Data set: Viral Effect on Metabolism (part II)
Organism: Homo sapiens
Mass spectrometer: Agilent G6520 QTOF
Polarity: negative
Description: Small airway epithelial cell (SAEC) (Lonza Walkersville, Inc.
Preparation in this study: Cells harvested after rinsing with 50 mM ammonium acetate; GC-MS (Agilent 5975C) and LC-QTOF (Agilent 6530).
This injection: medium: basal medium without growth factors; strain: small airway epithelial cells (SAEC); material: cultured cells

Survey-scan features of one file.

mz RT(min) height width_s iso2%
398.863 24.91 2.0e3 217 -
418.247 24.91 1.2e3 8 -
881.025 24.93 1.6e3 134 -
1062.019 24.93 1.2e3 69 -
253.216 24.94 2.8e3 4 -
241.217 24.94 2.4e3 8 -
957.974 24.94 2.3e3 7 -
281.247 24.94 2.3e3 6 -
227.201 24.94 2.0e3 21 -
119.137 24.94 1.9e3 18 -
271.080 24.94 1.7e3 34 -
461.290 24.94 1.6e3 105 -
195.033 24.94 1.5e3 25 -
337.234 24.94 1.5e3 20 -
311.171 24.94 1.5e3 7 -
325.184 24.94 1.5e3 6 -
261.058 24.94 1.3e3 20 -
940.004 24.94 1.2e3 10 -
116.998 24.96 1.4e3 21 -
448.265 24.96 1.2e3 4 -
605.997 24.96 1.2e3 62 -
473.277 24.98 1.7e3 62 -
325.025 25.03 1.4e3 8 -
198.956 25.03 1.4e3 62 -
448.268 25.04 1.2e3 25 -
196.907 25.06 1.5e3 7 -
195.034 25.08 1.8e3 42 -
176.981 25.08 1.6e3 18 -
234.923 25.09 3.9e3 276 -
354.856 25.09 1.3e3 169 -
297.031 25.09 1.3e3 17 -
288.911 25.11 2.0e3 59 -
255.024 25.11 1.7e3 41 -
395.867 25.13 2.0e3 212 -
397.864 25.14 2.5e3 228 -
311.901 25.14 1.5e3 115 -
176.977 25.14 1.3e3 17 -
534.807 25.18 1.8e3 192 -
205.053 25.19 1.6e3 61 -
171.139 25.21 1.4e3 66 -
390.965 25.23 1.4e3 71 -
178.983 25.23 1.2e3 67 -
352.857 25.26 3.0e3 215 -
196.994 25.28 2.0e3 7 -
254.022 25.28 1.3e3 26 -
351.094 25.28 1.3e3 55 -
476.839 25.33 1.2e3 81 -
132.997 25.34 1.7e3 127 -
176.980 25.34 1.3e3 12 -
448.986 25.34 1.2e3 100 -
196.997 25.36 2.0e3 6 -
210.920 25.38 3.8e3 169 -
391.246 25.38 1.3e3 38 -
260.921 25.39 1.5e3 40 -
297.028 25.39 1.3e3 41 -
249.024 25.41 2.4e3 12 -
434.972 25.41 1.6e3 16 -
270.881 25.43 2.1e3 210 -
339.029 25.43 1.2e3 9 -
271.078 25.44 1.7e3 29 -
263.039 25.46 1.5e3 58 -
276.222 25.46 1.3e3 48 -
294.890 25.48 2.6e3 224 -
370.868 25.51 2.9e3 195 -
318.888 25.51 1.6e3 191 -
270.935 25.51 1.3e3 52 -
287.047 25.51 1.2e3 32 -
196.995 25.53 2.2e3 35 -
475.301 25.53 1.3e3 204 -
263.042 25.54 1.2e3 15 -
254.023 25.58 1.5e3 39 -
307.016 25.63 1.2e3 29 -
255.022 25.64 1.8e3 10 -
430.834 25.64 1.2e3 110 -
476.333 25.66 1.8e3 97 -
176.930 25.69 3.3e3 315 -
293.891 25.71 2.9e3 210 -
196.904 25.71 1.6e3 83 -
412.824 25.71 1.5e3 149 -
248.972 25.73 1.8e3 98 -
448.271 25.73 1.2e3 17 -
227.202 25.73 1.2e3 70 -
380.904 25.81 1.3e3 34 -
412.821 25.84 1.3e3 9 -
168.964 25.89 1.7e3 109 -
476.335 25.91 1.5e3 6 -
176.979 25.91 1.5e3 64 -
260.918 25.91 1.4e3 23 -
209.069 25.93 2.9e3 108 -
196.997 25.93 2.1e3 18 -
263.039 25.94 1.7e3 13 -
286.100 25.94 1.3e3 18 -
225.078 25.98 1.4e3 38 -
474.841 26.01 3.6e3 228 -
116.999 26.01 1.4e3 40 -
234.049 26.01 1.3e3 38 -
198.956 26.01 1.3e3 30 -
257.925 26.03 2.6e3 337 -
254.024 26.03 1.3e3 15 -
287.044 26.03 1.2e3 41 -
